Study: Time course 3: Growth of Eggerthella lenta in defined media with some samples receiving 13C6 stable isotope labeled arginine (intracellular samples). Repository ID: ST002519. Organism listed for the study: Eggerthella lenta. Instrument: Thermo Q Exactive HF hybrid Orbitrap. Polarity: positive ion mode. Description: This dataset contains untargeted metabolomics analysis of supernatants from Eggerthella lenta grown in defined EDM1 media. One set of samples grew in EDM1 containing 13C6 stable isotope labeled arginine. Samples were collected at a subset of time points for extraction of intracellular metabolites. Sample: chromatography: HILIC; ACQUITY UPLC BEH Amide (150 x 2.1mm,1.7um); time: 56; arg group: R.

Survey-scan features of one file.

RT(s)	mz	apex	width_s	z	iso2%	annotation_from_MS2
92	103.9557	2.2e6	3	-	-
95	103.9557	2.4e6	6	-	-
96	158.0272	7.2e6	5	-	-
96	79.0213	8.4e5	4	-	-
96	170.1176	7.3e5	3	-	-
98	195.1230	5.4e6	7	1	1
99	158.0272	6.7e6	8	-	-
99	118.0652	3.9e6	4	1	-
99	206.9952	9.7e5	5	-	-
101	168.1233	6.6e5	7	-	-
102	239.1493	7.9e5	9	-	-
104	141.9587	3.9e7	5	-	-
104	118.0652	4.4e6	6	-	-
104	103.9557	2.1e6	6	-	-
104	98.5122	1.2e6	5	-	-
104	132.1021	4.0e6	28	-	-
106	139.0504	1.0e7	3	1	-	C6H7N2O2+
106	121.0398	6.5e6	3	1	-	C6H5N2O+
106	256.3002	1.2e6	2	1	-
107	146.0602	1.0e6	6	1	-
109	98.5121	1.3e6	2	-	-
109	141.9588	3.8e7	6	-	-
109	144.9823	1.7e7	6	-	-
109	146.9805	7.7e6	6	-	-
109	118.0653	4.4e6	8	-	-
109	113.9638	3.9e6	6	-	-
109	103.9557	1.9e6	4	-	-
111	103.9557	1.7e6	2	-	-
111	98.5122	1.2e6	3	-	-
114	141.9588	3.5e7	10	-	-
114	97.9689	7.7e6	30	-	-
114	158.0272	7.0e6	6	-	-
114	113.9638	4.0e6	4	-	-
114	103.9557	1.9e6	6	-	-
115	144.9823	1.7e7	12	-	-
115	146.9805	7.5e6	12	-	-
124	158.0272	6.2e6	4	-	-
124	103.9557	1.7e6	10	-	-
125	199.9756	5.2e6	7	-	-
125	304.2850	2.1e6	16	1	-	C17H38NO3+
125	158.9490	1.5e6	6	-	-
125	299.9130	1.2e6	8	-	-
127	146.9805	7.4e6	3	-	-
127	141.9588	3.0e7	5	-	-
127	144.9823	1.6e7	3	-	-
127	132.1021	3.3e6	3	-	-
127	98.5122	1.2e6	5	-	-
128	130.1593	1.8e6	10	1	-
129	116.0708	9.0e5	17	-	-
129	158.0273	6.1e6	7	-	-
129	113.9639	3.4e6	10	-	-
133	98.5122	1.2e6	6	-	-
134	158.0273	6.6e6	3	-	-
134	103.9557	1.5e6	10	-	-
140	98.5121	1.0e6	12	-	-
140	332.3162	8.7e5	5	1	-
142	118.0653	4.2e6	20	1	-
142	113.9638	3.1e6	8	-	-
142	72.9372	7.8e5	89	-	-
145	158.0272	6.7e6	13	-	-
145	103.9557	1.3e6	8	-	-
148	141.9588	2.8e7	6	-	-
148	304.2850	3.2e6	5	1	2	C17H38NO3+
148	113.9638	3.1e6	5	-	-
148	130.1592	9.8e6	5	1	-
152	132.1021	3.0e6	4	-	-
154	98.5122	1.0e6	7	-	-
155	141.9588	2.7e7	10	-	-
155	113.9638	3.1e6	10	-	-
155	103.9557	1.3e6	14	-	-
155	158.0272	6.1e6	5	-	-
156	132.1021	3.3e6	7	-	-
158	288.2900	6.7e5	5	1	-
162	141.9588	2.6e7	8	-	-
162	144.9823	1.0e7	9	-	-
162	146.9805	4.8e6	12	-	-
162	61.0399	8.3e5	9	-	-
165	244.2638	1.7e6	6	1	-
166	98.5122	1.0e6	8	-	-
166	113.9639	3.0e6	8	-	-
168	141.9588	2.5e7	4	-	-
168	158.0272	6.1e6	14	-	-
171	98.5122	1.1e6	7	-	-
171	146.9805	4.7e6	21	-	-
171	118.0653	3.9e6	24	-	-
171	113.9638	2.8e6	3	-	-
175	329.3166	9.5e5	6	1	-
175	98.5122	8.2e5	4	-	-
178	141.9588	2.5e7	16	-	-
178	158.0272	6.1e6	11	-	-
178	97.9689	5.4e6	12	-	-
178	197.1732	4.1e6	348	-	-
178	132.1021	3.2e6	12	-	-
178	113.9638	3.0e6	19	-	-
178	103.9557	1.1e6	45	-	-
178	98.5121	9.1e5	3	-	-
178	77.0390	6.3e5	50	-	-
182	98.5121	9.7e5	5	-	-
183	158.0272	5.3e6	3	-	-
185	138.0915	3.6e6	4	-	-	C8H12NO+
185	98.5121	8.9e5	5	-	-
186	118.0653	3.9e6	6	-	-
190	301.2853	3.1e6	5	1	2
192	141.9588	2.3e7	25	-	-
192	97.9689	5.2e6	30	-	-
192	138.0916	4.5e6	5	1	-	C8H12NO+
192	132.1021	2.9e6	17	-	-
193	158.0272	6.4e6	15	-	-
196	98.5121	8.4e5	6	-	-
203	158.0272	6.2e6	21	-	-
203	118.0653	4.0e6	35	-	-
203	102.1278	2.2e6	6	1	-	C6H16N+
206	113.9638	2.7e6	25	-	-
206	158.1178	2.2e6	253	-	-	C8H16NO2+
206	139.0504	1.1e6	6	1	-
207	116.0707	7.9e5	20	-	-
210	98.5121	8.7e5	11	-	-
210	87.0918	8.7e5	74	-	-
215	132.1021	2.4e6	3	-	-
218	132.1021	3.3e6	14	-	-
218	88.1122	1.1e6	5	1	-
218	144.9823	7.8e6	47	-	-
218	97.9689	4.5e6	8	-	-
218	156.1385	7.0e5	7	1	-
222	118.1227	6.9e5	2	-	-	C6H16NO+
225	146.9805	3.5e6	89	-	-
228	98.5121	7.7e5	6	-	-
228	118.1227	1.1e7	8	1	-	C6H16NO+
228	118.0653	3.9e6	18	-	-
232	113.9638	2.6e6	12	-	-
232	98.5121	7.4e5	5	-	-
232	77.0389	6.2e5	5	1	-
233	158.0272	6.3e6	12	-	-
233	87.0918	9.9e5	21	-	-
234	113.9638	2.6e6	5	-	-
237	132.1021	3.0e6	16	-	-	C6H14NO2+
238	158.0272	5.6e6	6	-	-
238	113.9639	2.4e6	4	-	-
246	113.9638	2.5e6	5	-	-
247	98.5121	6.8e5	5	-	-
248	113.9638	2.5e6	2	-	-
252	132.1021	3.2e6	14	-	-
252	113.9639	2.7e6	4	-	-
252	87.0918	1.2e6	17	-	-
252	98.5121	8.3e5	7	-	-
252	239.1757	7.7e5	8	1	-
253	158.0272	6.4e6	11	-	-
253	142.0864	7.1e5	234	-	-
253	77.0390	6.3e5	20	-	-
256	124.0871	6.6e5	30	-	-
258	141.9588	2.9e7	47	-	-
258	118.0653	4.1e6	17	-	-
258	144.1021	6.3e5	256	-	-
258	113.9638	3.3e6	8	-	-
258	72.9372	7.6e5	30	-	-
261	98.5122	7.5e5	5	-	-
268	141.9587	3.0e7	9	-	-
268	144.9823	5.9e6	12	-	-
268	118.0653	4.1e6	12	-	-
268	113.9638	3.5e6	13	-	-
268	87.0918	1.5e6	11	-	-	C4H11N2+
268	98.5121	8.8e5	9	-	-
271	97.9689	6.5e6	31	-	-
273	158.0272	6.3e6	20	-	-
273	77.0390	6.4e5	10	1	-
274	141.9588	3.3e7	3	-	-
275	97.9689	7.1e6	21	-	-
275	98.5121	1.0e6	7	-	-
275	72.9372	8.0e5	46	-	-
281	158.0272	6.4e6	8	-	-
281	77.0390	6.4e5	13	-	-
284	118.1228	4.7e6	5	1	-
286	98.5122	1.3e6	7	-	-
289	158.0272	6.4e6	9	-	-
289	118.0654	2.9e6	5	-	-
290	87.0918	1.9e6	14	-	-	C4H11N2+
290	160.1082	7.3e5	4	1	-
291	98.5121	1.4e6	6	-	-
296	196.1698	3.1e7	348	-	-	C12H22NO+
296	141.9588	3.1e7	17	-	-
296	198.1855	1.3e7	348	-	-
296	97.9689	6.2e6	11	-	-
296	144.9823	5.3e6	28	-	-
296	118.0652	4.3e6	14	-	-
296	113.9638	3.6e6	12	-	-
296	132.1021	3.4e6	38	-	-	C6H14NO2+
296	98.5123	1.7e6	4	-	-
296	102.0914	1.1e6	4	1	-
297	110.0201	8.1e5	15	-	-
298	100.1122	1.1e7	5	1	-	Cyclohexylamine, C6H13N [M+H]+
299	171.1493	1.1e6	14	1	-	C9H19N2O+
300	158.0272	6.9e6	14	-	-
300	113.9638	3.3e6	5	-	-
300	77.0390	6.8e5	8	-	-
301	89.0420	8.7e6	3	1	-	C4H9S+
301	87.0918	1.7e6	8	-	-
303	89.0420	8.8e6	2	1	5	C4H9S+
303	106.0686	6.8e6	4	1	4	C4H12NS+
303	132.1021	3.3e6	7	-	-
304	113.9638	3.1e6	6	-	-
304	98.5121	1.9e6	14	-	-
307	104.1071	4.1e6	3	1	-	C5H14NO [M]+
308	146.1177	2.0e6	4	1	-
309	87.0918	1.5e6	7	-	-
309	110.0202	8.8e5	21	-	-
309	132.1021	3.7e6	9	-	-
311	98.5122	1.7e6	4	-	-
311	302.1965	1.2e6	4	1	-
312	118.0652	4.1e6	12	-	-
312	98.5121	1.7e6	6	-	-
314	158.1541	1.4e6	4	1	-
314	87.0918	1.4e6	3	-	-	C4H11N2+
314	60.0446	7.4e5	23	1	-
317	144.9823	3.4e6	41	-	-
318	158.0272	7.2e6	10	-	-
318	98.5121	1.6e6	9	-	-
319	113.9638	2.1e6	4	-	-
319	87.0918	1.4e6	3	-	-	C4H11N2+
319	124.0871	9.7e5	67	-	-	C6H10N3+
319	60.0446	8.5e5	3	-	-
319	97.9689	3.8e6	21	-	-
319	116.0707	1.1e6	65	-	-
321	87.0918	1.4e6	5	-	-
321	60.0446	6.3e5	3	-	-
322	158.0271	6.8e6	5	-	-
322	77.0389	7.4e5	6	-	-
323	113.9638	1.9e6	4	-	-
323	214.1018	1.3e6	81	-	-
323	202.1803	3.5e6	3	1	-	4-Hydroxy-1-(2-hydroxyethyl)-2,2,6,6-tetramethylpiperidine, C11H23NO2 [M+H]+
326	158.0272	6.8e6	8	-	-
326	118.0652	4.3e6	22	-	-
326	113.9638	1.9e6	4	-	-
326	87.0918	1.3e6	9	-	-
326	98.5121	1.2e6	5	-	-
329	113.9638	1.7e6	9	-	-
333	118.0864	1.9e6	91	-	-
335	70.0653	7.0e5	4	-	-
337	88.0758	6.9e5	4	1	-
337	70.0652	4.6e6	2	-	-
338	118.0652	4.2e6	4	-	-
339	158.0272	7.0e6	14	-	-
339	199.1808	8.3e5	5	1	-
339	112.0870	1.1e7	4	1	-
339	131.1010	5.1e6	4	-	-
339	131.0948	9.0e5	4	1	-
339	130.1034	8.1e5	4	-	-
341	185.1651	1.8e6	4	1	-	C10H21N2O+
341	87.0918	1.2e6	13	-	-	C4H11N2+
341	104.1071	7.2e5	2	1	-
342	279.1819	1.3e6	4	1	-	C14H23N4O2+
347	116.0708	1.1e6	4	-	-
347	74.0602	1.1e6	3	1	-
347	77.0390	7.4e5	22	-	-
348	158.0272	6.4e6	3	-	-
359	77.0389	6.7e5	7	-	-
363	116.0707	1.1e6	19	-	-	C5H9NO2 [M+H]+
364	224.1284	1.2e6	4	1	-	C12H18NO3+
365	97.9689	1.0e6	17	-	-
368	77.0389	7.0e5	3	-	-
368	158.0271	6.7e6	19	-	-
370	132.1021	3.8e6	60	-	-	C6H14NO2+
370	243.1833	1.4e6	6	2	-
370	60.0559	3.2e6	2	1	-
371	221.1701	8.5e5	4	2	-
371	60.0558	1.8e7	3	1	-
376	76.0758	1.1e6	2	1	-
377	77.0389	6.5e5	4	-	-
381	77.0389	6.9e5	4	-	-
386	164.1283	3.0e6	4	1	-	C7H18NO3+
386	118.0864	2.1e6	16	-	-
388	158.0271	6.3e6	5	-	-
388	118.0652	4.0e6	11	-	-
388	77.0389	7.2e5	13	-	-
391	150.1126	7.7e5	3	1	-
392	118.0653	3.8e6	3	-	-
394	158.0271	6.1e6	6	-	-
395	87.0918	1.7e6	19	-	-	C4H11N2+
395	157.1086	8.6e5	3	1	-
397	118.0653	3.5e6	4	-	-
400	214.1006	8.8e5	18	-	-
407	188.0708	1.1e7	4	1	-
408	281.0092	9.3e5	3	1	12
408	166.0864	1.2e8	3	1	-	C9H12NO2+
408	158.0272	5.4e6	4	-	-
408	121.0843	3.5e6	4	1	-
408	103.0543	3.0e6	3	1	-
408	131.0493	9.0e5	3	1	-
408	149.0599	7.0e5	3	1	-
409	241.9983	1.1e7	2	1	13
409	325.9598	1.1e6	2	1	15
409	77.0390	6.9e5	4	1	-
409	409.9211	6.9e5	3	1	27
411	122.9246	1.9e7	5	1	13
411	206.8861	3.8e6	4	1	21
411	290.8475	3.3e6	4	1	31
412	252.0458	9.0e6	6	1	8
412	158.0272	5.2e6	11	-	-
412	234.1258	7.7e5	6	1	8
413	87.0918	9.1e5	19	-	-	C4H11N2+
416	208.0140	2.2e6	3	1	16
416	132.1020	3.5e8	3	1	-
416	118.0653	3.2e6	4	-	-
416	133.0993	1.3e6	4	1	-
416	345.1846	7.1e5	4	1	-
417	87.0999	4.9e6	3	1	-
417	106.0864	2.5e6	3	1	-	Diethanolamine, C4H11NO2 [M+H]+
417	86.0997	6.2e5	3	-	-
418	116.0707	1.5e6	50	-	-	C5H9NO2 [M+H]+
426	158.0272	5.1e6	6	-	-
427	100.0759	1.3e6	5	-	-
427	115.0867	8.4e5	4	-	-	C5H11N2O+
427	132.1020	9.2e7	4	1	-
427	133.1054	6.4e6	4	1	-
427	69.0700	9.1e5	6	1	3
429	115.0868	1.7e6	3	1	-	C5H11N2O+
431	158.0272	4.8e6	22	-	-
440	115.0868	8.5e5	12	-	-	C5H11N2O+
441	150.0585	3.8e7	3	1	4	Methionine, C5H11NO2S [M+H]+
441	133.0320	7.6e6	3	1	4	C5H9O2S+
441	104.0530	2.5e6	3	1	4	C4H10NS+
452	146.0925	3.5e6	2	1	-	4-guanidinobutanoic acid, C5H11N3O2 [M+H]+
453	118.0654	1.5e6	4	-	-
456	70.0653	1.6e6	2	-	-
458	90.9767	1.2e6	2	-	-
460	90.9768	3.9e6	5	-	-
460	226.9517	5.8e6	5	1	-
460	236.0718	2.3e6	5	1	5
460	158.9643	1.5e6	5	-	-
460	116.0655	1.2e6	5	-	-
460	64.0160	7.3e5	6	-	-
462	118.0863	4.8e7	6	1	-
462	160.0347	1.2e7	5	1	-
462	162.0504	4.6e6	5	1	-
462	228.0222	2.0e6	5	-	-
462	296.0096	8.6e5	5	1	-
462	116.0707	3.0e8	6	1	-
462	117.0740	1.7e7	6	1	1
462	158.0272	4.8e6	8	-	-
462	119.0897	2.7e6	6	1	-
462	158.0926	2.0e6	6	1	-
463	115.0868	9.3e5	56	-	-	C5H11N2O+
464	70.0653	1.1e7	5	-	-
466	132.1021	6.8e6	29	-	-
466	70.0651	2.8e6	4	-	-
466	87.0918	7.9e5	23	-	-
466	77.0389	6.5e5	4	1	-
468	117.0741	1.1e6	4	-	-
472	158.0271	6.5e6	5	-	-
474	189.1348	1.1e6	8	1	-	C7H17N4O2+
481	152.0707	2.8e6	10	1	-	C8H10NO2+
482	90.0550	1.2e6	4	-	-
482	217.1295	8.5e5	3	1	-
483	158.0271	7.0e6	5	-	-
485	77.0389	7.7e5	2	-	-
488	158.0271	6.1e6	4	-	-
488	77.0389	6.6e5	4	1	-
491	102.0551	1.5e7	2	1	-
491	120.0695	7.1e5	5	-	-
492	74.0602	1.0e7	3	1	-
492	142.0477	4.1e6	4	1	-
493	120.0656	9.8e7	4	1	1	C4H10NO3+
493	74.0601	9.4e6	5	1	-
493	121.0690	4.4e6	4	1	-
494	203.1141	4.2e6	4	1	-	C7H15N4O3+
494	118.0653	3.8e6	37	-	-
494	158.0272	7.2e6	7	-	-
494	214.0993	1.1e6	10	1	-
494	164.0296	6.2e5	10	-	-
496	233.1068	2.3e6	6	1	5
496	77.0389	7.5e5	10	-	-
497	118.0654	3.5e6	2	1	-
497	157.1702	7.9e6	3	1	-
498	214.1018	1.4e6	47	-	-
500	118.0654	3.7e6	4	-	-
502	214.0851	2.5e6	12	-	-
504	158.0271	6.6e6	13	-	-
504	77.0389	7.6e5	5	-	-
510	166.0534	1.2e6	4	1	5
511	218.1250	8.4e5	6	-	-	C7H16N5O3+
515	60.0446	4.4e6	2	1	-
515	214.1018	1.2e6	30	1	-
515	106.0500	5.0e7	3	1	1	C3H7NO3 [M+H]+
515	158.0272	6.6e6	4	-	-
515	88.0394	3.7e6	3	1	-
516	60.0446	5.4e6	3	1	-
516	128.0320	2.6e6	4	1	-
517	181.1392	7.3e5	6	-	-
517	60.0446	3.3e6	3	1	-
523	77.0389	7.3e5	10	1	-
526	176.1032	1.5e7	3	1	-	Citrulline, C6H13N3O3 [M+H]+
526	158.0272	7.2e6	13	-	-
526	198.0851	6.4e6	3	1	-
526	159.0766	5.9e6	3	1	-
526	115.0868	7.0e5	26	-	-	C5H11N2O+
528	214.0852	2.4e6	17	-	-
531	158.0271	6.8e6	9	-	-
535	494.8122	9.4e5	3	-	-
537	77.0389	7.9e5	6	1	-
538	118.0654	3.8e6	3	-	-
541	158.0271	7.2e6	15	-	-
